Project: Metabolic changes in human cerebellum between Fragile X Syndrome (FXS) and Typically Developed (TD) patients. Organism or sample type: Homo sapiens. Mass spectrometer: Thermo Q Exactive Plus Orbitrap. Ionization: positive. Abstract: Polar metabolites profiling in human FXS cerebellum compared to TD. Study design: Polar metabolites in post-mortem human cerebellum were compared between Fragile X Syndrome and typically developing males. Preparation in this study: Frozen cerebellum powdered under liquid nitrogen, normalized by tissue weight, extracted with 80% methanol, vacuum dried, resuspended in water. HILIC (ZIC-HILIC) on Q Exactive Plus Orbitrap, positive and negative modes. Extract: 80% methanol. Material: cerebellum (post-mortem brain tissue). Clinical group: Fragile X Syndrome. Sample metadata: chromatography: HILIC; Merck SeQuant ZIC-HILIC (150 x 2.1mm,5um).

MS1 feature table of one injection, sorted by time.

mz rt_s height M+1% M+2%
162.998 557 5.2e4 - -
325.043 557 4.2e4 - -
259.002 557 3.7e4 - -
630.070 557 3.7e4 - -
272.135 557 3.1e4 - -
576.193 557 2.9e4 - -
258.004 557 2.5e4 - -
155.107 557 2.4e4 - -
282.035 559 5.6e4 - -
255.972 559 4.6e4 - -
653.146 559 4.5e4 - -
124.041 559 4.5e4 - -
88.073 559 3.7e4 - -
758.220 559 3.7e4 - -
114.980 559 3.3e4 - -
105.045 559 3.3e4 - -
358.233 559 3.3e4 - -
174.124 559 2.8e4 - -
152.071 559 2.8e4 - -
133.101 559 2.5e4 - -
147.065 559 2.5e4 - -
183.149 559 2.5e4 - -
212.109 559 2.4e4 - -
155.997 559 2.3e4 - -
260.053 560 2.6e5 - -
608.089 560 1.0e5 - -
162.907 560 3.3e4 - -
615.154 560 2.8e4 - -
122.086 560 2.8e4 - -
216.123 560 2.6e4 - -
307.948 560 2.5e4 - -
137.946 560 2.5e4 - -
78.956 560 2.5e4 - -
112.018 560 2.3e4 - -
159.149 562 1.3e5 - -
128.954 562 9.1e4 - -
222.962 562 5.4e4 - -
692.043 562 4.6e4 105 -
265.104 562 3.3e4 - -
212.081 562 2.8e4 - -
